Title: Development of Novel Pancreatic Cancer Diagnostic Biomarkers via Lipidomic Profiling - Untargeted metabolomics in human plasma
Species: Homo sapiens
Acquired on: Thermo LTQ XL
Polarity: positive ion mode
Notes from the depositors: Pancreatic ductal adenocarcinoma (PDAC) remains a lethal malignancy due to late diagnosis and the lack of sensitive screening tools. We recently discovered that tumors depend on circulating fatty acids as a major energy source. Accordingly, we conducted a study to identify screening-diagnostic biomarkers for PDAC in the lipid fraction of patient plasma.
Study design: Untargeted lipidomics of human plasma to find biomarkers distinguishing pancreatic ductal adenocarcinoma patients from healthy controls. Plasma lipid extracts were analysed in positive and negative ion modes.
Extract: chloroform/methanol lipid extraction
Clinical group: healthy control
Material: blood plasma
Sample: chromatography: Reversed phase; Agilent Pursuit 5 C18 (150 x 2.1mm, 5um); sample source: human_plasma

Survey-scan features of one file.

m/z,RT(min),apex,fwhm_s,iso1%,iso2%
283.274,4.36,8.5e6,3,-,-
284.293,4.36,2.7e6,3,-,-
391.282,4.36,1.4e6,3,-,-
546.351,4.40,1.7e6,4,-,-
104.114,4.41,6.0e5,2,-,-
524.368,4.42,1.4e7,7,28,-
298.309,4.47,1.5e7,3,20,-
325.309,4.49,1.3e6,5,-,-
301.140,4.50,2.7e6,12,-,-
242.247,4.51,6.6e6,4,-,-
228.195,4.52,1.8e6,2,-,-
270.278,4.53,2.0e7,4,19,-
334.309,4.57,1.6e6,3,-,-
149.023,4.58,3.1e6,24,-,-
325.309,4.58,1.1e6,3,-,-
424.340,4.61,1.7e6,11,-,-
413.265,4.62,6.8e6,4,25,-
306.275,4.62,2.0e6,2,-,-
284.294,4.63,6.3e6,4,-,-
391.283,4.65,3.0e7,11,26,-
473.316,4.68,3.9e6,4,-,-
310.309,4.69,2.0e7,4,22,-
371.315,4.69,3.9e6,11,-,-
332.291,4.70,2.9e6,3,-,-
312.325,4.73,5.3e6,4,-,-
256.262,4.75,5.5e7,5,19,-
298.309,4.75,3.2e6,4,-,-
244.263,4.81,1.1e6,7,-,-
336.325,4.81,6.9e6,4,23,-
301.140,4.81,2.3e6,13,-,-
311.304,4.82,5.8e6,4,19,-
282.278,4.88,1.1e6,17,-,-
325.309,4.89,6.2e5,4,-,-
324.325,4.91,7.9e5,2,-,-
326.340,4.94,1.5e7,4,24,-
122.125,4.94,1.0e6,18,-,-
280.262,4.97,7.2e5,2,-,-
270.278,5.01,4.9e6,4,-,-
298.309,5.02,1.8e7,4,20,-
407.384,5.03,4.5e6,11,23,-
352.356,5.03,1.1e6,3,-,-
340.356,5.05,8.9e5,2,-,-
242.283,5.07,6.6e5,2,-,-
312.325,5.08,1.6e6,6,-,-
361.326,5.13,2.1e6,6,-,-
457.340,5.13,1.4e6,4,-,-
675.674,5.15,3.8e6,5,46,-
338.340,5.15,6.1e7,6,24,3
360.322,5.15,1.0e7,6,-,-
772.692,5.15,1.0e6,2,-,-
435.358,5.16,1.7e7,5,27,-
323.234,5.16,1.5e6,4,-,-
340.356,5.23,7.7e6,4,22,-
366.321,5.23,2.2e6,4,-,-
284.294,5.26,5.5e7,5,19,-
205.085,5.26,2.3e6,35,-,-
149.023,5.26,2.2e6,32,-,-
400.341,5.26,2.1e6,14,-,-
280.161,5.26,1.9e6,34,-,-
391.283,5.26,1.4e6,11,-,-
445.366,5.26,1.1e6,2,-,-
298.309,5.32,1.5e6,5,-,-
340.320,5.32,9.3e5,5,-,-
122.125,5.32,7.6e5,5,-,-
372.292,5.37,9.5e5,8,-,-
301.140,5.38,2.9e6,37,-,-
242.283,5.39,1.1e7,10,17,-
122.125,5.42,8.0e5,52,-,-
308.293,5.52,1.8e6,4,-,-
258.278,5.52,4.3e7,24,18,1
536.429,5.52,1.3e6,21,-,-
426.356,5.53,1.4e6,17,-,-
429.371,5.58,2.4e6,5,-,-
586.436,5.59,5.3e5,2,-,-
340.356,5.64,2.4e6,4,22,-
281.171,5.65,5.0e5,15,-,-
366.371,5.66,2.1e6,4,-,-
675.541,5.73,1.6e6,5,38,-
135.101,5.73,3.6e5,6,-,-
442.352,5.81,3.2e6,5,26,-
701.556,5.82,1.7e6,5,36,-
312.325,5.84,6.9e5,4,-,-
494.564,5.86,4.8e5,18,-,-
209.051,5.88,3.1e5,6,-,-
281.171,5.90,4.5e5,14,-,-
391.283,5.91,4.5e5,13,-,-
429.371,5.93,4.3e5,4,-,-
689.557,5.99,5.2e5,4,-,-
199.168,5.99,3.8e5,22,-,-
135.101,5.99,3.8e5,24,-,-
287.221,5.99,3.5e5,8,-,-
209.051,6.02,2.9e5,7,-,-
368.351,6.04,5.6e5,6,-,-
781.554,6.09,3.6e5,5,-,-
780.552,6.12,7.5e5,6,-,-
259.281,6.17,1.1e6,5,-,-
260.192,6.18,1.6e5,5,-,-
293.097,6.19,2.2e5,3,-,-
195.035,6.19,2.1e5,5,-,-
756.552,6.20,2.4e5,4,-,-
